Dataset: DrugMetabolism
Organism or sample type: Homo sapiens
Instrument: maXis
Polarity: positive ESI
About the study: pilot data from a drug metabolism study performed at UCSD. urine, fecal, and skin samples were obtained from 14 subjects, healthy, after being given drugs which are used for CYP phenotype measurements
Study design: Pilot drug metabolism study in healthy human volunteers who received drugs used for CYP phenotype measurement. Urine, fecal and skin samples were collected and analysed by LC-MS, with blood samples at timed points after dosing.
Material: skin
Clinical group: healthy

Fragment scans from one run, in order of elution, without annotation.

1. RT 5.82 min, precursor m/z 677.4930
strong (>30%): 365.1361 337.1075
medium (5-30%): 675.4661 366.1381 338.1079 233.1724 175.1318 166.1268 137.1016 108.0828

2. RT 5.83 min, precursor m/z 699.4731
strong (>30%): 699.4742
medium (5-30%): 696.5172
weak (<5%): 697.5323 697.4762 679.4738 678.9028 337.1001 253.2015 219.1186 207.1306

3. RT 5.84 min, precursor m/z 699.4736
strong (>30%): 699.4756
medium (5-30%): 697.5149 696.5018 696.4749 680.3705 618.9433 337.0988 215.1427 211.1296 115.0793

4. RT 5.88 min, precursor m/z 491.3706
strong (>30%): 491.3737 489.3520 233.1154
medium (5-30%): 489.4142 489.2461 448.0844 279.2239 271.2130 235.1314 85.0952

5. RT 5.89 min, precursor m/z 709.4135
strong (>30%): 709.4163 707.4797 707.4006 365.1367 337.1040
medium (5-30%): 707.1651 706.5063 366.1381 175.1321 157.1181

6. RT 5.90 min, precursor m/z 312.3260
strong (>30%): 312.3261
medium (5-30%): 156.9826 149.0577
weak (<5%): 272.1625 219.1344 204.1813 191.0944 171.1552 144.0845 139.9851

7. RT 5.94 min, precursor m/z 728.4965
strong (>30%): 728.4950
medium (5-30%): 726.6571 726.2666 725.4893 337.1029
weak (<5%): 726.4591 725.5660 724.9458 679.4665 101.0909

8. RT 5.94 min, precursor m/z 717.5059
strong (>30%): 505.3258 447.2914 302.2060 273.1892 244.1654 215.1427 186.1226 175.1306 157.1035 117.0886

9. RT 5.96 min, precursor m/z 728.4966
strong (>30%): 728.4968
medium (5-30%): 726.5247 726.4792 725.5652 253.8569 244.1630 186.1205 101.0914
weak (<5%): 725.4940 175.1248

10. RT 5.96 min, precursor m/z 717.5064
strong (>30%): 715.5249 447.2893 273.1880 244.1652 215.1427 214.1354 186.1243 185.1160 175.1291 117.0872

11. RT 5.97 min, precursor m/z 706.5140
strong (>30%): 365.1366 117.0862
medium (5-30%): 703.5114 483.3536 366.1401 195.1482 166.1267 137.1016 101.0950 87.0387

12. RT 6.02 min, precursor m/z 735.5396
strong (>30%): 733.5410 337.1043 204.1526 175.1277 145.1191 117.0849
medium (5-30%): 338.1087 289.2431 233.1750 217.1790

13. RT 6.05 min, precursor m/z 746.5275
strong (>30%): 744.8425 679.4620 505.3357 389.2514 273.1847 244.1726 215.1457 186.1226 117.0886
medium (5-30%): 743.5154

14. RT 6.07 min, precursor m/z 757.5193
strong (>30%): 757.5176
medium (5-30%): 755.5962 755.0301
weak (<5%): 755.5378 755.5055 755.2418 265.1856 233.1716 175.1302 117.0868

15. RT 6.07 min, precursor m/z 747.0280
strong (>30%): 745.5172 745.1784 744.8405 679.4605 563.3799 505.3351 447.2906 389.2558 215.1444 117.0863

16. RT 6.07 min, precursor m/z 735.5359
strong (>30%): 291.2165 262.1950 233.1775 204.1523 175.1305 137.1015 117.0878 115.0694
medium (5-30%): 349.2607 99.0724

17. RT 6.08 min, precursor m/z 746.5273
strong (>30%): 744.8477 563.3695 447.2910 302.2063 273.1879 244.1651 215.1452 186.1228 175.1306 117.0874

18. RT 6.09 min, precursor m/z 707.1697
strong (>30%): 707.1711 366.1397 365.1374
medium (5-30%): 705.4932 703.5217 703.4717 373.0949 361.0277 337.1059 299.0768

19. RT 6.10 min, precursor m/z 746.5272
strong (>30%): 744.8455 742.9996 679.4565 505.3330 429.3675 273.1856 215.1437 186.1218 117.0872 81.0278

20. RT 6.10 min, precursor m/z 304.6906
strong (>30%): 293.6876 173.9703 171.9756 139.9870
medium (5-30%): 303.1465 294.1834 293.1888 285.1825 205.1239 141.9760

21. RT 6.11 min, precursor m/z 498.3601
strong (>30%): 467.3364 466.8430 466.3360
medium (5-30%): 496.4039 487.3584 476.3374 475.3476 473.8356 465.3498 458.3447

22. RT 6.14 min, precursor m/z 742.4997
strong (>30%): 742.4938 740.5670
medium (5-30%): 740.4891 739.5663 287.2005 236.1637 233.1761 186.1235 175.1359 117.0894

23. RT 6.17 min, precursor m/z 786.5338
strong (>30%): 786.5356 784.5557 784.1987 783.8727 783.5864 783.5353 337.1037
medium (5-30%): 784.8716 366.1342 365.1313

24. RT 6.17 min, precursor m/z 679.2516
strong (>30%): 365.1361 337.1060
medium (5-30%): 677.4958 367.1483 366.1425 338.1065
weak (<5%): 677.1383 380.2466 335.1645 117.0867

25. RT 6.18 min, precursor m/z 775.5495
strong (>30%): 337.1055 331.2248 302.2042 273.1879 244.1640 233.1700 215.1415 206.1398 186.1211 175.1296

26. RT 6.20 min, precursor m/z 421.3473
strong (>30%): 421.3510 217.1587 149.0197
medium (5-30%): 419.2816 368.2614 231.1773 217.1995 180.9862 175.1484 127.1429

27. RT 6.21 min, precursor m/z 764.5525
strong (>30%): 233.1751 204.1518 195.1461 175.1327 166.1256 157.1214 137.1034 117.0871 108.0825 99.0767

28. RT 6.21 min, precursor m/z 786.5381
strong (>30%): 786.5395
medium (5-30%): 784.2022 783.5950 783.5386 365.1412
weak (<5%): 784.8757 784.5338 784.0591 783.8760 366.1432

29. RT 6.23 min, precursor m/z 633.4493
strong (>30%): 633.4510
medium (5-30%): 631.5021 631.4449 390.1539 379.2454 265.1854 175.0901 108.0826
weak (<5%): 280.2528 156.1049

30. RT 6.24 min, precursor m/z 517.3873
strong (>30%): 517.3882
medium (5-30%): 463.0678 462.2034 460.2751 447.2997 348.1753 347.1693 236.1316 234.1075 233.1136

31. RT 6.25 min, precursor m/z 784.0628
strong (>30%): 784.0653 782.2184 781.6226 781.1910 780.6758 621.4215 365.1371 337.1077 233.1731 185.1140

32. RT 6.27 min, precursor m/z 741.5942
strong (>30%): 741.5851 739.5658
medium (5-30%): 582.8741 496.8234 441.3045 380.2490 177.1344 175.1443 117.0871 115.0723

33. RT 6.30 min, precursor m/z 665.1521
strong (>30%): 663.4570 607.3945 337.0952 175.1289 117.0872 115.0707 108.0803
medium (5-30%): 662.5057 166.1277 99.0739

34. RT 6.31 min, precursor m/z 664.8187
strong (>30%): 607.3893 552.3266 551.3322 495.2614 233.1755 175.1314 137.1025 117.0873
medium (5-30%): 233.0905 99.0781

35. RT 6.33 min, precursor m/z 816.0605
strong (>30%): 816.0574
medium (5-30%): 814.5524 814.3369 814.0847 813.6191 813.5471 653.6199 337.1050 235.1540 117.0888

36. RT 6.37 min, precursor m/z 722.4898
strong (>30%): 664.4575 663.4537 607.3922
medium (5-30%): 685.4348 665.4632 608.3927 552.3301 551.3279 495.2638 439.2060

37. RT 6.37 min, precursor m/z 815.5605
strong (>30%): 815.5623
medium (5-30%): 813.5840
weak (<5%): 813.0732 794.5475 622.4200 563.3815 233.1729 215.1487 152.0770 115.0677

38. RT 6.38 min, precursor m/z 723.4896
strong (>30%): 664.4564 663.4542 607.3913 551.3291
medium (5-30%): 686.4382 685.4340 665.4630 552.3304 495.2664 439.2046

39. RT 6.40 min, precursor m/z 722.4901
strong (>30%): 664.4556 663.4556
medium (5-30%): 685.4365 665.4566 608.3917 607.3918 552.3335 551.3301 495.2668 439.2043

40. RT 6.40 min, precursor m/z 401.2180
strong (>30%): 399.3115 378.0013 353.6802 353.1791 352.6810
medium (5-30%): 389.7159 388.9987 354.6747 354.1713 163.0717

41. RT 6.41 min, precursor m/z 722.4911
strong (>30%): 664.4581 663.4545 607.3918
medium (5-30%): 685.4373 665.4565 608.3931 552.3352 551.3303 495.2666 439.2030

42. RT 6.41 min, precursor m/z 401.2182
strong (>30%): 399.3088 352.6773
medium (5-30%): 389.7082 378.0060 367.9963 360.1976 354.1823 353.6789 353.1822 347.9894

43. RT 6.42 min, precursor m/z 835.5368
strong (>30%): 173.0773
medium (5-30%): 833.5592 832.6013 737.5071 664.4564 621.4128 331.2261 174.0891 157.1190 117.0889

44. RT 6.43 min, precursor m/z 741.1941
strong (>30%): 504.1089 503.1055 429.0858 359.0262 299.0617 239.0949
medium (5-30%): 355.0715 300.0585 283.0280 240.0944

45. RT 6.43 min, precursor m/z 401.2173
strong (>30%): 399.3096 353.6744 352.6774
medium (5-30%): 387.0090 379.0063 378.0044 368.0009 358.9962 353.1843 348.0091

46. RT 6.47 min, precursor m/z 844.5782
strong (>30%): 844.5758 841.9202
medium (5-30%): 842.5925 842.2656 842.2373 841.6426 841.5715 448.2970 186.1236 137.1054

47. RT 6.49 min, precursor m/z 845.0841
strong (>30%): 845.0778 843.5782 841.5755
medium (5-30%): 842.9239 842.6300 842.2429 842.0881 841.9097 273.1723 166.1259

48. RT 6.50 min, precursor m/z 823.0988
strong (>30%): 291.2161 233.1741 175.1318 166.1238 117.0899 115.0716 101.0923
medium (5-30%): 215.1454 137.1018 108.0827

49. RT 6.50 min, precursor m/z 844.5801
strong (>30%): 844.5836
medium (5-30%): 842.5978 841.9201 841.5739 233.1866 175.1286 159.1350 81.0250
weak (<5%): 499.3408 167.0957

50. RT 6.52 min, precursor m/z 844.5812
strong (>30%): 844.5839
medium (5-30%): 842.6154 842.2551 842.1021 841.9072 841.6320 337.1046 175.1335 117.0893
weak (<5%): 840.6509

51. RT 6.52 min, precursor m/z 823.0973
strong (>30%): 291.2140 262.1935 233.1744 175.1296 166.1253 137.1042 117.0881 108.0808
medium (5-30%): 157.1192 99.0771

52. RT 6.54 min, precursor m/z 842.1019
strong (>30%): 842.0986 839.6628 839.6074 784.5245 505.3289 389.2593 291.2200 233.1736 186.1195 117.0892

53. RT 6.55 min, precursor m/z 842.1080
strong (>30%): 842.1068 839.6559 563.3763 448.3051 233.1760 175.1327 166.1259 157.1014 117.0858
medium (5-30%): 622.4228

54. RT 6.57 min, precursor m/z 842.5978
strong (>30%): 840.6619 839.6588 839.5989 679.4648 411.3673 389.2522 233.1842 175.1294 157.1244 115.0737

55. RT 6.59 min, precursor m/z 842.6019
strong (>30%): 842.6002 840.6545 839.6510 737.4962 514.3814 447.2920 215.1492 175.1312 117.0877
medium (5-30%): 195.1482

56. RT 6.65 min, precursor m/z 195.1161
strong (>30%): 89.0555
medium (5-30%): 184.9956 179.0662 178.1178 171.9447 159.1169 153.9408 151.0884 151.0590 133.0813

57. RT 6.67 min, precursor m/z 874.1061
strong (>30%): 874.1035
medium (5-30%): 872.5916 872.1392 871.1332 844.7360 738.5100 533.4346 445.0403 369.1686 87.0362

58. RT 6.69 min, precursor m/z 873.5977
strong (>30%): 873.5997
medium (5-30%): 871.6319
weak (<5%): 869.6964 867.2866 613.5051 535.3645 326.2228 285.7203 206.1056 175.0651

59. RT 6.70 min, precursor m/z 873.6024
strong (>30%): 873.5994
medium (5-30%): 871.6892 871.6229 871.1046 273.1907 186.1158 175.1306
weak (<5%): 813.2769 505.3443 159.1385

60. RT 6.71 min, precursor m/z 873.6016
strong (>30%): 873.6019
medium (5-30%): 871.6145 871.1227
weak (<5%): 871.9778 870.6588 870.0275 795.5276 739.5130 217.1156 117.0895

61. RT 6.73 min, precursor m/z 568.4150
strong (>30%): 412.3621 411.3677 175.1372 117.0875
medium (5-30%): 565.5551 310.2312 233.1768 137.1015 134.0850 108.0822

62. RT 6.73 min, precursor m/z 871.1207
strong (>30%): 871.1266 795.5353 737.5000 505.3351 447.2964 387.0286 244.1646 233.1727 207.1459 117.0900

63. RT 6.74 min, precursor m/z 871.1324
strong (>30%): 865.7629 862.6146 795.5541 532.3901 438.3036 365.1508 360.2696 342.8909 273.1844 218.1975

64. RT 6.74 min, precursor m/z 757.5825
strong (>30%): 757.5783
medium (5-30%): 673.1572 641.4764 589.4937 331.2202 305.2301 235.1647 231.1580 163.1467 121.0163

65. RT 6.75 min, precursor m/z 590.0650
strong (>30%): 590.0676
medium (5-30%): 587.3475 512.7150 487.3611 444.3970 277.1092 194.1065 186.1210 123.0880 115.0743

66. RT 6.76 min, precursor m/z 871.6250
strong (>30%): 871.6157 795.5439 587.4169 565.3930 505.3391 447.2988 284.8723 235.1702 175.1341 161.0935

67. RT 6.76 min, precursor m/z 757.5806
strong (>30%): 757.5777
medium (5-30%): 754.6363 753.6279 563.4231 413.3655 365.1410 337.1117 291.2162 175.1314 101.0913

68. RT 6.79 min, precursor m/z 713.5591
strong (>30%): 713.5547
medium (5-30%): 711.5442 555.9983 545.3848 368.1505 337.1060 320.6891 312.2200 175.1470 117.0839

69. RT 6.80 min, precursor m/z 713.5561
strong (>30%): 713.5539
medium (5-30%): 711.8543 711.5853 710.8010 710.5649 505.3289 291.2160 197.1172 175.1339 157.1150

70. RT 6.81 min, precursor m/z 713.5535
strong (>30%): 713.5528
medium (5-30%): 365.1322 352.2464 157.1211
weak (<5%): 711.5723 711.4109 710.4639 688.8972 445.2213 228.2022

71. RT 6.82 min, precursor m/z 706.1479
strong (>30%): 365.1369
medium (5-30%): 706.1476 366.1395 283.2536 267.1779 248.1667 227.2005 186.1219 175.1258 137.1036

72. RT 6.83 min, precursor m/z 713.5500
strong (>30%): 713.5519
medium (5-30%): 711.5792 710.4720 455.4509 415.4698 401.1704 215.1436 197.1232 166.1273 108.0672

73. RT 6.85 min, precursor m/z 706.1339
strong (>30%): 366.1403 365.1364
medium (5-30%): 703.5389 703.4072 351.2272 283.2635 283.1841 227.1993 191.1479 108.0798

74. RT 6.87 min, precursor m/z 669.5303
strong (>30%): 669.5245
medium (5-30%): 667.7466 667.5507 365.1334 325.2023 292.2005
weak (<5%): 667.6514 666.5799 603.9932 166.1217

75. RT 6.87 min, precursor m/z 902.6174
strong (>30%): 902.6248
medium (5-30%): 900.6341 899.7136 894.3122 621.4191 561.3657 388.2798 185.1100 175.1280 117.0859

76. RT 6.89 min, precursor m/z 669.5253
strong (>30%): 669.5309
medium (5-30%): 666.4544 365.1452 233.1528
weak (<5%): 667.6358 666.7361 450.3044 326.2046 115.9574 87.0779

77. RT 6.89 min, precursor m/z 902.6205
strong (>30%): 902.6232
medium (5-30%): 900.6780 900.6308 899.1121 157.1119 117.0896
weak (<5%): 853.6054 563.3792 215.1483 179.1055

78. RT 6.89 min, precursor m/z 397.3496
strong (>30%): 397.3505 395.3677
medium (5-30%): 367.9977 337.1054 332.8604 157.0895 147.1134 133.0962 123.1128 111.1123

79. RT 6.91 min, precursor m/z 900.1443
strong (>30%): 900.1421 871.8309 795.5457 679.4273 563.3660 498.3569 447.2945 411.0165 215.1472 175.1269

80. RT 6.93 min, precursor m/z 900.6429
strong (>30%): 900.6438 898.9281 897.6611 481.1849 447.2937 273.1985 186.1220 175.1334 159.1374 113.1309

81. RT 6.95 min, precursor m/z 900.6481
strong (>30%): 900.6480 679.4615 215.1432 137.1087
medium (5-30%): 795.5264 545.3685 337.1028 261.1288 215.0183 158.0966

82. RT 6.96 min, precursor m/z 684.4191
strong (>30%): 682.5713 681.5676 626.3848 625.3790 569.3231 337.1069
medium (5-30%): 570.3215 175.1362 137.1041 117.0880

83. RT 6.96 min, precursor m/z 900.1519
strong (>30%): 900.1400 796.5489 262.1869 206.1359 186.1211 175.1259 159.1369 157.1204 117.0847 115.0735

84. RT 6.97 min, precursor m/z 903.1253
strong (>30%): 903.1224
medium (5-30%): 901.4207 901.1392 900.6352 900.1515 737.5129 331.2235
weak (<5%): 621.4045 293.2074 186.1204

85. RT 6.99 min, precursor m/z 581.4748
strong (>30%): 581.4789
medium (5-30%): 579.6719 579.5979 578.6570 267.1586 179.1511
weak (<5%): 579.3937 558.0199 243.1649 189.1098

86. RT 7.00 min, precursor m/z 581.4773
strong (>30%): 581.4739
medium (5-30%): 579.6730 579.4862 579.3522 578.6530 558.0176 337.0994 299.2611 297.2555 281.2502

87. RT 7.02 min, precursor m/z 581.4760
strong (>30%): 581.4781
medium (5-30%): 578.6562 412.3701 411.3616 365.1379 263.2424 243.1219 124.0849 115.9625 109.0897

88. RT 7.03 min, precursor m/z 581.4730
strong (>30%): 581.4735
medium (5-30%): 579.5256 578.6495 558.0376 411.3609 396.3748 395.3696 365.1382 323.3251 306.3040

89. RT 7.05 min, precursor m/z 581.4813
strong (>30%): 581.4758 262.2507
medium (5-30%): 578.6539 562.5122 411.3604 299.3034 282.1602 269.1229 220.1676 151.0713

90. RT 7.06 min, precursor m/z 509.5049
strong (>30%): 509.5080 254.2430
medium (5-30%): 489.7951 327.3315 299.3079 283.2866 282.2794 271.2786 226.2081 105.0282

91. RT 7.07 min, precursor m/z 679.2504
strong (>30%): 365.1359 337.1048
medium (5-30%): 366.1395 338.1059
weak (<5%): 677.5030 367.1505 339.1149 167.0407 158.9879 117.0882

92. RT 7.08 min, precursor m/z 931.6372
strong (>30%): 931.6422
medium (5-30%): 929.6812 927.8525 927.7084 890.3041 740.1336 387.1720 328.7997 186.1208 117.0869

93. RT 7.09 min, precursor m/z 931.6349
strong (>30%): 931.6450
medium (5-30%): 929.6556 929.1446 928.1645 737.4915 648.5260 605.0179 344.9078 293.2031 235.1617

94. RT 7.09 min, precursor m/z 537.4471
strong (>30%): 537.4504 489.8069 381.8006
medium (5-30%): 507.8171 471.7867 426.7966 408.7927 319.7911 299.3173 282.3015

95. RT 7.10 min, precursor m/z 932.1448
strong (>30%): 932.1442
medium (5-30%): 930.3001 929.6906 929.6579 929.1712 679.4468 505.3227 411.3715 302.2137 117.0913

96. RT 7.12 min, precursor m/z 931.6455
strong (>30%): 931.6446
medium (5-30%): 929.6943 929.6531 929.1508 928.2795 737.4951 302.2155 117.0881
weak (<5%): 186.1245 175.1304

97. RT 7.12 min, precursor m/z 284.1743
strong (>30%): 279.9027 261.8927 243.8811 233.8985
medium (5-30%): 256.8867 251.9116 238.8749 228.8964 220.8667 116.9675

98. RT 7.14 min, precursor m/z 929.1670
strong (>30%): 924.7487 837.6431 679.4645 560.7054 505.3320 447.3040 217.1866 186.1225 117.0878 115.0758

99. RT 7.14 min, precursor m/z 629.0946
strong (>30%): 629.0930
medium (5-30%): 563.3751 535.5150 415.2437 350.9193 337.1100 290.1496 249.0657 247.8282 232.1140

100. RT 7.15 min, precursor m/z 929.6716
strong (>30%): 884.4880 853.5794 487.2131 447.2972 389.7629 302.2056 292.2165 244.1634 157.0978 117.0844

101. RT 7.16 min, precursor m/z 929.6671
strong (>30%): 929.6712 832.0368 737.4885 622.4248 621.4214 361.0928 291.2160 117.0858 99.0740 81.0250

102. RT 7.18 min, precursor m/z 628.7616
strong (>30%): 628.7558
medium (5-30%): 345.2481 251.0828 248.1645 233.1761 213.7825 205.0088 203.0867 186.1211 157.1034

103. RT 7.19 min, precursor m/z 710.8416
strong (>30%): 707.5758 366.1356 365.1381
medium (5-30%): 708.5652 707.5054 457.1687 448.2824 166.1250 146.1139 135.1060

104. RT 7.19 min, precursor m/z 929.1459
strong (>30%): 926.6711 856.6124 795.5435 447.2973 442.1123 302.2161 244.1675 233.1736 206.1451 175.1317

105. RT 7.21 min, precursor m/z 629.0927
strong (>30%): 629.0941 186.1225
medium (5-30%): 627.2579 543.7719 505.3455 438.2735 291.1532 261.1314 232.1107 194.1088

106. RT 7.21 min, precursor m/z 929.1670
strong (>30%): 929.1751 911.6443 886.8262 738.4803 564.3801 428.7772 355.0822 207.0214 159.1430 117.0844

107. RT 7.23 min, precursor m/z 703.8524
strong (>30%): 365.1386
medium (5-30%): 600.9297 365.0832 343.0314 337.0938 283.1640 159.1331 137.1043 119.0688 117.0871

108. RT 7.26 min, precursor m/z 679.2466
strong (>30%): 365.1359 337.1056
medium (5-30%): 367.1440 366.1392 339.1141 338.1124
weak (<5%): 677.4713 368.1478 366.2201 337.1870

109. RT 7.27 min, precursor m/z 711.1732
strong (>30%): 366.1393 365.1339 175.1301 166.1258 117.0874
medium (5-30%): 709.5822 367.1477 195.1472 186.1214 108.0808

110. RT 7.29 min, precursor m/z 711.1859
strong (>30%): 366.1369 365.1363
medium (5-30%): 708.6026 679.4669 262.1961 244.1577 195.1426 117.0895 113.0561 101.0930

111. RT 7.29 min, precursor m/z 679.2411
strong (>30%): 365.1374 337.1032
medium (5-30%): 366.1412 338.1146
weak (<5%): 675.6564 663.4506 491.9726 367.1468 337.0679 131.9764

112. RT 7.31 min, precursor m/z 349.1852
strong (>30%): 349.1833
medium (5-30%): 263.8881
weak (<5%): 341.8725 320.0245 304.9468 282.8945 280.9324 252.1912 186.9936 148.9868

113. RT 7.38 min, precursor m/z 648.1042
strong (>30%): 337.1046
medium (5-30%): 648.1090 338.1055
weak (<5%): 331.2076 329.8733 220.9512 175.1160 166.1199 117.0877 87.0376

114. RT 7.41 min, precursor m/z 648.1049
strong (>30%): 648.1033 337.1051
medium (5-30%): 338.1117 175.1286 117.0839
weak (<5%): 621.4156 339.1108 337.1591 259.8075 169.0209

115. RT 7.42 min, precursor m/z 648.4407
strong (>30%): 337.1063
medium (5-30%): 648.4428 338.1088
weak (<5%): 425.3126 380.2460 262.1979 252.8051 233.1752 176.7936 117.0849

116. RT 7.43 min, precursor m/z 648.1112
strong (>30%): 648.1041 337.1044
medium (5-30%): 338.1042
weak (<5%): 549.4960 501.8063 467.3159 371.2401 322.2239 286.8631 247.8282

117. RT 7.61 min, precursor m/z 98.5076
strong (>30%): 96.0048 86.9994
medium (5-30%): 90.9431 89.9582 88.9952 88.0008 85.0177 82.9886

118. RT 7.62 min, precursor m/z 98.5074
strong (>30%): 96.0049 86.9990
medium (5-30%): 97.0048 90.9424 89.9471 87.9982 85.9993 77.9956
weak (<5%): 88.9481
